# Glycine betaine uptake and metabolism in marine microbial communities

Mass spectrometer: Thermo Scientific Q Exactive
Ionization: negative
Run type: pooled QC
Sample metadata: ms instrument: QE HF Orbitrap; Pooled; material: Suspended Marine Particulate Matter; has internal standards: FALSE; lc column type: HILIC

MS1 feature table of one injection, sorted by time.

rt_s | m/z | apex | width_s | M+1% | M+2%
395 | 121.0509 | 5.3e5 | 4 | - | -
395 | 136.0506 | 5.0e5 | 6 | - | -
395 | 130.0400 | 4.5e5 | 11 | - | -
395 | 163.0615 | 4.1e5 | 7 | - | -
395 | 123.0553 | 4.1e5 | 5 | - | -
395 | 147.0666 | 3.6e5 | 7 | - | -
395 | 134.0349 | 3.3e5 | 10 | - | -
395 | 107.0240 | 2.8e5 | 10 | - | -
395 | 124.0506 | 2.7e5 | 12 | - | -
395 | 96.0555 | 1.7e5 | 10 | - | -
395 | 117.0186 | 9.9e4 | 13 | - | -
396 | 228.8973 | 1.5e5 | 16 | - | -
397 | 61.0268 | 3.0e5 | 14 | - | -
397 | 226.8993 | 1.5e5 | 14 | - | -
400 | 61.0024 | 5.5e5 | 6 | - | -
400 | 218.8958 | 2.0e5 | 61 | - | -
400 | 356.8757 | 1.3e5 | 13 | - | -
400 | 281.2487 | 9.9e4 | 11 | - | -
401 | 126.9970 | 3.0e5 | 13 | - | -
402 | 114.9351 | 7.3e5 | 5 | - | -
403 | 157.0116 | 1.1e5 | 11 | - | -
404 | 120.0556 | 4.8e5 | 4 | - | -
404 | 130.0400 | 4.5e5 | 3 | - | -
404 | 133.0510 | 3.4e5 | 17 | - | -
404 | 60.9803 | 2.9e5 | 5 | - | -
404 | 118.0400 | 2.7e5 | 10 | - | -
404 | 68.0130 | 2.0e5 | 7 | - | -
405 | 358.8737 | 1.3e5 | 10 | - | -
405 | 87.0076 | 1.1e5 | 27 | - | -
406 | 60.8695 | 5.9e5 | 8 | - | -
406 | 61.0051 | 2.2e5 | 11 | - | -
407 | 101.0232 | 1.0e5 | 8 | - | -
408 | 162.8402 | 2.5e5 | 33 | - | -
409 | 114.9351 | 5.9e5 | 9 | - | -
409 | 92.0242 | 4.9e5 | 11 | - | -
409 | 157.0511 | 2.9e5 | 13 | - | -
409 | 122.0349 | 2.1e5 | 12 | - | -
409 | 111.0189 | 1.8e5 | 10 | - | -
411 | 96.9763 | 1.4e5 | 10 | - | -
412 | 91.0290 | 8.4e5 | 8 | - | -
412 | 82.0399 | 7.8e5 | 8 | - | -
412 | 145.0510 | 4.3e5 | 9 | - | -
412 | 123.0553 | 3.3e5 | 9 | - | -
412 | 131.0353 | 3.1e5 | 15 | - | -
412 | 65.9972 | 2.6e5 | 16 | - | -
412 | 95.0239 | 1.7e5 | 24 | - | -
413 | 213.0727 | 1.7e5 | 11 | - | -
413 | 254.8822 | 9.8e4 | 9 | - | -
414 | 160.8421 | 4.5e5 | 37 | - | -
414 | 147.0667 | 2.4e5 | 11 | - | -
414 | 96.9106 | 2.0e5 | 7 | - | -
414 | 107.0239 | 1.9e5 | 17 | - | -
414 | 88.0028 | 1.5e5 | 66 | - | -
415 | 114.9351 | 5.2e5 | 6 | - | -
415 | 115.0390 | 1.1e5 | 34 | - | -
416 | 96.9589 | 2.2e5 | 51 | - | -
416 | 72.0079 | 1.1e5 | 16 | - | -
417 | 132.0556 | 8.1e5 | 6 | - | -
417 | 136.0506 | 5.0e5 | 6 | - | -
417 | 222.7645 | 4.0e5 | 41 | - | -
417 | 82.0286 | 3.9e5 | 17 | - | -
417 | 105.0447 | 3.8e5 | 8 | - | -
417 | 134.0350 | 3.7e5 | 17 | - | -
417 | 163.0617 | 3.5e5 | 12 | - | -
417 | 171.0668 | 3.4e5 | 12 | - | -
417 | 186.0779 | 3.4e5 | 10 | - | -
417 | 159.0667 | 3.3e5 | 10 | - | -
417 | 121.0509 | 3.2e5 | 14 | - | -
417 | 224.7626 | 3.2e5 | 10 | - | -
417 | 148.0507 | 3.1e5 | 23 | - | -
417 | 111.0553 | 2.8e5 | 15 | - | -
417 | 110.0348 | 2.8e5 | 12 | - | -
417 | 150.0665 | 2.6e5 | 9 | - | -
417 | 173.0825 | 2.5e5 | 10 | - | -
417 | 124.0506 | 2.0e5 | 16 | - | -
417 | 162.0664 | 1.8e5 | 10 | - | -
417 | 108.0556 | 1.7e5 | 10 | - | -
417 | 189.0774 | 1.5e5 | 15 | - | -
417 | 138.0186 | 1.4e5 | 18 | - | -
417 | 74.0235 | 1.4e5 | 11 | - | -
417 | 97.0396 | 1.3e5 | 11 | - | -
417 | 96.0556 | 1.2e5 | 12 | - | -
417 | 87.0188 | 1.1e5 | 8 | - | -
418 | 299.6852 | 4.8e5 | 70 | - | -
418 | 392.8196 | 3.4e5 | 23 | - | -
418 | 286.7312 | 8.6e4 | 8 | - | -
419 | 169.8489 | 3.7e5 | 44 | - | -
419 | 130.0401 | 2.7e5 | 7 | - | -
419 | 144.0559 | 1.3e5 | 8 | - | -
419 | 102.0549 | 1.3e5 | 72 | - | -
419 | 223.8934 | 1.3e5 | 38 | - | -
420 | 158.8442 | 2.7e5 | 31 | - | -
420 | 78.9234 | 2.6e5 | 10 | - | -
421 | 114.9351 | 5.6e5 | 14 | - | -
421 | 167.8508 | 2.5e5 | 47 | - | -
421 | 220.7666 | 1.8e5 | 57 | - | -
421 | 301.6740 | 1.3e5 | 11 | - | -
422 | 221.8955 | 2.5e5 | 42 | - | -
423 | 390.8216 | 3.3e5 | 16 | - | -
423 | 252.8840 | 1.1e5 | 9 | - | -
423 | 368.6476 | 7.9e4 | 9 | - | -
424 | 184.8223 | 5.1e5 | 52 | - | -
424 | 179.8436 | 4.0e5 | 55 | - | -
424 | 181.8416 | 3.7e5 | 48 | - | -
424 | 61.0029 | 2.7e5 | 8 | - | -
424 | 264.7367 | 3.2e5 | 24 | - | -
424 | 176.8490 | 1.8e5 | 27 | - | -
424 | 154.0865 | 1.4e5 | 19 | - | -
425 | 60.8695 | 7.4e5 | 19 | - | -
425 | 60.9564 | 3.8e5 | 15 | - | -
425 | 219.8975 | 1.5e5 | 32 | - | -
425 | 216.8978 | 1.2e5 | 9 | - | -
425 | 87.0075 | 1.1e5 | 9 | - | -
426 | 262.7387 | 3.5e5 | 22 | - | -
426 | 227.8311 | 1.9e5 | 5 | - | -
426 | 139.0156 | 1.8e5 | 23 | - | -
427 | 266.7345 | 1.7e5 | 19 | - | -
428 | 311.1689 | 9.7e4 | 27 | - | -
430 | 68.0130 | 3.4e5 | 7 | - | -
430 | 124.0506 | 1.8e5 | 9 | - | -
432 | 60.9474 | 4.3e5 | 27 | - | -
432 | 60.9567 | 3.5e5 | 8 | - | -
432 | 61.0359 | 3.3e5 | 50 | - | -
432 | 213.0728 | 1.6e5 | 13 | - | -
432 | 87.0189 | 1.1e5 | 11 | - | -
434 | 208.0612 | 1.4e5 | 15 | - | -
435 | 61.0269 | 3.1e5 | 37 | - | -
436 | 60.8695 | 6.1e5 | 9 | - | -
436 | 80.0105 | 1.3e5 | 57 | - | -
437 | 284.7333 | 1.0e5 | 18 | - | -
438 | 180.8263 | 5.7e5 | 60 | - | -
439 | 114.9351 | 6.5e5 | 9 | - | -
439 | 115.0389 | 1.1e5 | 9 | - | -
440 | 171.8471 | 1.3e5 | 13 | - | -
441 | 356.8757 | 2.2e5 | 18 | - | -
441 | 114.0185 | 2.1e5 | 7 | - | -
441 | 358.8739 | 1.6e5 | 31 | - | -
441 | 117.0182 | 1.3e5 | 12 | - | -
442 | 88.0028 | 1.6e5 | 40 | - | -
443 | 138.0187 | 1.4e5 | 21 | - | -
444 | 114.9351 | 5.4e5 | 6 | - | -
444 | 157.0114 | 1.2e5 | 15 | - | -
445 | 109.0396 | 8.8e5 | 6 | - | -
445 | 92.0242 | 3.6e5 | 7 | - | -
445 | 82.0286 | 3.5e5 | 18 | - | -
445 | 68.0130 | 3.3e5 | 15 | - | -
445 | 95.0239 | 1.9e5 | 14 | - | -
445 | 101.0233 | 1.2e5 | 14 | - | -
447 | 130.0863 | 1.7e5 | 24 | - | -
448 | 150.0663 | 2.0e5 | 8 | - | -
448 | 227.8293 | 1.9e5 | 12 | - | -
448 | 115.0327 | 1.0e5 | 11 | - | -
450 | 308.6764 | 2.9e5 | 17 | - | -
451 | 304.6804 | 7.5e5 | 51 | - | -
451 | 233.9133 | 1.5e5 | 7 | - | -
452 | 306.6782 | 6.1e5 | 37 | - | -
452 | 235.9114 | 1.8e5 | 17 | - | -
452 | 208.0609 | 8.3e4 | 7 | - | -
453 | 307.6778 | 2.2e5 | 15 | - | -
453 | 132.0557 | 7.6e5 | 8 | - | -
453 | 145.0510 | 5.0e5 | 14 | - | -
453 | 105.0447 | 3.9e5 | 6 | - | -
453 | 118.0399 | 3.6e5 | 5 | - | -
453 | 171.0666 | 3.3e5 | 15 | - | -
453 | 121.0508 | 3.1e5 | 5 | - | -
453 | 61.0269 | 3.1e5 | 45 | - | -
453 | 131.0353 | 2.9e5 | 5 | - | -
453 | 136.0506 | 2.6e5 | 16 | - | -
453 | 102.0549 | 1.5e5 | 27 | - | -
455 | 121.0284 | 2.8e5 | 72 | - | -
455 | 89.0232 | 1.6e5 | 11 | - | -
455 | 117.9276 | 1.2e5 | 12 | - | -
455 | 239.1400 | 8.7e4 | 6 | - | -
456 | 302.6826 | 5.2e5 | 50 | - | -
456 | 339.9043 | 3.7e5 | 34 | - | -
457 | 227.8268 | 2.4e5 | 34 | - | -
458 | 114.9351 | 5.1e5 | 7 | - | -
458 | 254.8820 | 1.9e5 | 14 | - | -
459 | 252.8840 | 1.4e5 | 21 | - | -
459 | 301.6736 | 1.1e5 | 9 | - | -
460 | 92.0494 | 1.6e5 | 22 | - | -
461 | 60.8695 | 7.0e5 | 21 | - | -
462 | 84.0079 | 2.2e5 | 25 | - | -
462 | 214.0803 | 2.2e5 | 62 | - | -
462 | 61.0070 | 1.8e5 | 43 | - | -
462 | 74.9926 | 1.7e5 | 43 | - | -
463 | 72.0079 | 1.2e5 | 5 | - | -
463 | 239.1399 | 1.1e5 | 24 | - | -
463 | 115.0390 | 1.0e5 | 22 | - | -
464 | 283.1301 | 6.0e5 | 18 | - | -
464 | 258.7331 | 2.0e5 | 11 | - | -
464 | 167.0569 | 9.2e4 | 10 | - | -
464 | 109.0396 | 5.4e5 | 7 | - | -
464 | 260.7305 | 2.3e5 | 10 | - | -
464 | 134.0350 | 2.0e5 | 13 | - | -
464 | 96.9763 | 2.0e5 | 50 | - | -
464 | 218.8958 | 1.3e5 | 9 | - | -
464 | 154.0865 | 1.2e5 | 7 | - | -
465 | 259.7315 | 4.1e5 | 10 | - | -
465 | 257.7338 | 4.0e5 | 12 | - | -
466 | 255.7357 | 2.0e5 | 9 | - | -
466 | 89.0232 | 1.3e5 | 57 | - | -
466 | 157.0115 | 1.2e5 | 13 | - | -
467 | 123.9010 | 3.6e5 | 22 | - | -
468 | 107.0351 | 4.3e5 | 10 | - | -
468 | 262.7283 | 1.6e5 | 11 | - | -
468 | 261.7294 | 1.6e5 | 10 | - | -
468 | 138.0187 | 1.4e5 | 19 | - | -
468 | 214.0808 | 1.3e5 | 35 | - | -
468 | 284.1337 | 1.2e5 | 12 | - | -
468 | 99.0188 | 1.1e5 | 13 | - | -
468 | 87.0188 | 8.5e4 | 7 | - | -
469 | 114.9351 | 3.9e5 | 19 | - | -
469 | 346.8720 | 3.1e5 | 19 | - | -
469 | 214.7827 | 2.5e5 | 12 | - | -
470 | 213.7835 | 3.9e5 | 13 | - | -
470 | 215.7812 | 2.6e5 | 14 | - | -
470 | 348.8697 | 2.5e5 | 15 | - | -
470 | 178.8145 | 2.4e5 | 21 | - | -
470 | 216.7802 | 2.1e5 | 15 | - | -
470 | 227.8245 | 2.1e5 | 14 | - | -
470 | 125.8989 | 1.7e5 | 20 | - | -
470 | 218.7781 | 1.1e5 | 19 | - | -
471 | 211.7857 | 2.7e5 | 12 | - | -
471 | 138.8743 | 2.1e5 | 28 | - | -
471 | 212.7853 | 9.6e4 | 8 | - | -
472 | 217.7789 | 1.1e5 | 12 | - | -
472 | 180.8122 | 9.5e4 | 13 | - | -
472 | 129.0911 | 1.4e5 | 22 | - | -
473 | 176.8165 | 1.6e5 | 19 | - | -
474 | 117.0182 | 1.1e5 | 26 | - | -
474 | 72.9919 | 1.0e5 | 16 | - | -
477 | 131.0834 | 1.8e5 | 14 | - | -
477 | 160.0583 | 1.3e5 | 10 | - | -
477 | 311.1691 | 8.7e4 | 12 | - | -
478 | 184.0853 | 5.1e5 | 16 | - | -
479 | 122.0844 | 4.8e5 | 14 | - | -
479 | 94.9238 | 4.1e5 | 9 | - | -
479 | 158.0614 | 2.7e5 | 20 | - | -
479 | 227.8267 | 1.9e5 | 21 | - | -
479 | 101.0232 | 1.0e5 | 16 | - | -
480 | 132.8992 | 2.0e5 | 46 | - | -
480 | 120.0443 | 9.7e4 | 13 | - | -
482 | 208.0612 | 2.2e5 | 20 | - | -
482 | 95.0239 | 1.1e5 | 7 | - | -
482 | 124.0506 | 8.3e4 | 8 | - | -
482 | 109.0396 | 4.0e5 | 7 | - | -
482 | 215.1286 | 3.5e5 | 10 | - | -
482 | 60.9568 | 2.5e5 | 21 | - | -
482 | 92.0242 | 2.3e5 | 5 | - | -
482 | 136.0506 | 1.5e5 | 7 | - | -
482 | 134.0350 | 1.4e5 | 9 | - | -
482 | 148.0507 | 1.3e5 | 5 | - | -
483 | 167.8359 | 7.6e5 | 27 | - | -
483 | 168.8354 | 3.9e5 | 36 | - | -
483 | 145.0510 | 2.6e5 | 7 | - | -
483 | 68.0130 | 1.6e5 | 9 | - | -
483 | 133.0509 | 1.5e5 | 9 | - | -
483 | 137.8908 | 1.5e5 | 42 | - | -
483 | 107.0433 | 1.4e5 | 5 | - | -
483 | 159.0666 | 1.2e5 | 5 | - | -
483 | 114.0185 | 1.0e5 | 41 | - | -
484 | 170.8325 | 6.1e5 | 32 | - | -
484 | 165.0186 | 3.2e5 | 44 | - | -
484 | 136.8765 | 2.2e5 | 26 | - | -
484 | 115.0389 | 1.2e5 | 40 | - | -
484 | 147.0667 | 9.8e4 | 7 | - | -
484 | 239.1128 | 7.8e4 | 5 | - | -
484 | 242.1036 | 7.8e4 | 8 | - | -
485 | 157.0511 | 1.4e5 | 8 | - | -
485 | 152.0014 | 1.1e5 | 74 | - | -
485 | 194.9053 | 1.1e5 | 9 | - | -
486 | 171.8306 | 4.8e5 | 27 | - | -
486 | 164.0345 | 3.9e5 | 15 | - | -
486 | 128.8910 | 2.7e5 | 5 | - | -
486 | 121.0509 | 2.1e5 | 8 | - | -
486 | 61.0269 | 2.1e5 | 25 | - | -
486 | 174.8280 | 2.1e5 | 17 | - | -
486 | 171.0667 | 1.6e5 | 8 | - | -
486 | 105.0447 | 1.2e5 | 7 | - | -
486 | 72.0079 | 9.6e4 | 19 | - | -
486 | 173.0821 | 8.2e4 | 5 | - | -
486 | 174.8603 | 7.4e4 | 6 | - | -
487 | 172.8295 | 3.5e5 | 33 | - | -
487 | 61.0359 | 2.0e5 | 15 | - | -
487 | 267.0739 | 1.7e5 | 14 | - | -
487 | 329.1528 | 8.8e4 | 14 | - | -
487 | 100.9844 | 7.6e4 | 8 | - | -
487 | 164.8386 | 5.5e4 | 9 | - | -
488 | 114.9351 | 2.9e5 | 21 | - | -
488 | 188.0923 | 2.1e5 | 26 | - | -
488 | 139.0156 | 1.8e5 | 16 | - | -
488 | 140.8716 | 1.1e5 | 6 | - | -
488 | 61.0367 | 1.1e5 | 6 | - | -
488 | 130.9953 | 9.2e4 | 15 | - | -
490 | 208.9342 | 5.4e5 | 17 | - | -
490 | 151.0252 | 2.9e5 | 21 | - | -
490 | 210.9313 | 2.4e5 | 21 | - | -
490 | 152.9949 | 1.5e5 | 16 | - | -
490 | 146.0450 | 7.4e4 | 6 | - | -
491 | 135.8938 | 4.4e5 | 50 | - | -
491 | 128.9982 | 1.2e5 | 10 | - | -
492 | 60.9567 | 2.0e5 | 17 | - | -
492 | 288.9092 | 7.4e4 | 10 | - | -
493 | 61.9981 | 1.3e5 | 10 | - | -
493 | 210.8420 | 9.0e4 | 15 | - | -
493 | 232.9246 | 1.3e5 | 25 | - | -
493 | 270.7980 | 9.1e4 | 10 | - | -
494 | 60.9832 | 8.2e5 | 22 | - | -
494 | 60.8695 | 4.7e5 | 7 | - | -
494 | 246.0572 | 3.6e5 | 90 | - | -
494 | 61.0038 | 2.3e5 | 37 | - | -
494 | 227.8234 | 1.3e5 | 19 | - | -
494 | 150.8857 | 1.3e5 | 26 | - | -
494 | 268.8013 | 1.1e5 | 13 | - | -
494 | 169.0975 | 1.1e5 | 24 | - | -
495 | 134.8640 | 7.8e5 | 98 | - | -
495 | 155.9102 | 3.5e5 | 20 | - | -
495 | 157.9074 | 2.6e5 | 20 | - | -
495 | 61.0045 | 1.7e5 | 14 | - | -
495 | 286.9121 | 1.3e5 | 29 | - | -
495 | 152.8828 | 9.0e4 | 26 | - | -
496 | 311.1690 | 9.1e4 | 40 | - | -
496 | 222.9697 | 7.3e4 | 8 | - | -
498 | 150.0664 | 1.1e5 | 18 | - | -
498 | 137.9395 | 5.7e4 | 10 | - | -
499 | 60.8695 | 4.9e5 | 11 | - | -
499 | 136.8621 | 3.4e5 | 94 | - | -
499 | 68.0130 | 1.8e5 | 10 | - | -
499 | 65.9972 | 1.4e5 | 17 | - | -
499 | 138.0663 | 8.6e4 | 9 | - | -
500 | 177.8592 | 1.2e5 | 4 | - | -
501 | 110.0348 | 1.1e5 | 27 | - | -
501 | 124.0506 | 1.1e5 | 17 | - | -
501 | 74.0235 | 9.5e4 | 27 | - | -
501 | 74.9926 | 8.1e4 | 24 | - | -
502 | 132.0557 | 7.2e5 | 5 | - | -
502 | 145.0510 | 6.0e5 | 4 | - | -
502 | 120.0556 | 4.5e5 | 4 | - | -
502 | 171.0668 | 4.0e5 | 5 | - | -
502 | 130.0400 | 3.9e5 | 5 | - | -
502 | 131.0354 | 3.4e5 | 5 | - | -
502 | 118.0399 | 3.4e5 | 6 | - | -
502 | 91.0290 | 3.1e5 | 6 | - | -
502 | 157.0511 | 2.8e5 | 5 | - | -
502 | 121.0509 | 2.7e5 | 4 | - | -
502 | 159.0668 | 2.6e5 | 5 | - | -
502 | 133.0510 | 2.6e5 | 5 | - | -
502 | 148.0506 | 2.5e5 | 4 | - | -
502 | 186.0779 | 2.2e5 | 6 | - | -
502 | 163.0616 | 2.2e5 | 8 | - | -
502 | 147.0668 | 2.1e5 | 4 | - | -
502 | 134.0350 | 2.0e5 | 8 | - | -
502 | 105.0446 | 2.0e5 | 5 | - | -
502 | 136.0506 | 1.7e5 | 10 | - | -
502 | 122.0348 | 1.4e5 | 10 | - | -
502 | 123.0553 | 1.1e5 | 13 | - | -
503 | 65.0133 | 1.4e5 | 10 | - | -
503 | 95.0239 | 1.1e5 | 26 | - | -
503 | 125.0345 | 1.1e5 | 10 | - | -
504 | 227.8223 | 1.3e5 | 10 | - | -
504 | 178.8582 | 9.8e4 | 24 | - | -
504 | 193.0501 | 8.7e4 | 9 | - | -
504 | 137.0347 | 5.9e4 | 13 | - | -
505 | 61.0271 | 1.7e5 | 23 | - | -
505 | 180.8589 | 1.1e5 | 29 | - | -
505 | 174.8602 | 6.7e4 | 9 | - | -
506 | 257.9392 | 1.9e5 | 58 | - | -
506 | 61.0099 | 1.2e5 | 22 | - | -
506 | 60.9577 | 1.1e5 | 9 | - | -
506 | 141.0005 | 8.8e4 | 10 | - | -
506 | 157.0114 | 7.0e4 | 7 | - | -
507 | 60.9783 | 1.1e5 | 30 | - | -
507 | 239.1066 | 6.4e4 | 18 | - | -
508 | 222.9696 | 5.6e4 | 7 | - | -
508 | 146.0449 | 5.5e4 | 8 | - | -
509 | 74.9607 | 8.7e4 | 24 | - | -
509 | 61.0006 | 7.4e5 | 17 | - | -
509 | 196.0643 | 1.2e5 | 53 | - | -
509 | 138.0187 | 8.9e4 | 20 | - | -
509 | 227.8262 | 8.3e4 | 5 | - | -
509 | 72.0079 | 7.1e4 | 13 | - | -
510 | 81.0446 | 7.3e4 | 26 | - | -
511 | 60.9667 | 8.1e5 | 15 | - | -
512 | 61.0269 | 1.6e5 | 9 | - | -
512 | 242.1037 | 6.4e4 | 9 | - | -
513 | 60.9829 | 6.0e5 | 10 | - | -
514 | 227.8238 | 1.0e5 | 18 | - | -
515 | 61.0039 | 1.2e5 | 14 | - | -
515 | 256.0595 | 7.6e4 | 13 | - | -
515 | 63.9994 | 7.6e4 | 7 | - | -
516 | 114.9351 | 2.3e5 | 36 | - | -
516 | 213.0730 | 8.1e4 | 12 | - | -
516 | 177.8593 | 7.3e4 | 34 | - | -
516 | 174.8603 | 6.6e4 | 14 | - | -
516 | 126.9026 | 6.5e4 | 18 | - | -
516 | 144.0558 | 6.2e4 | 11 | - | -
518 | 136.0506 | 1.4e5 | 11 | - | -
518 | 90.0086 | 5.9e4 | 6 | - | -
518 | 346.8913 | 5.4e4 | 12 | - | -
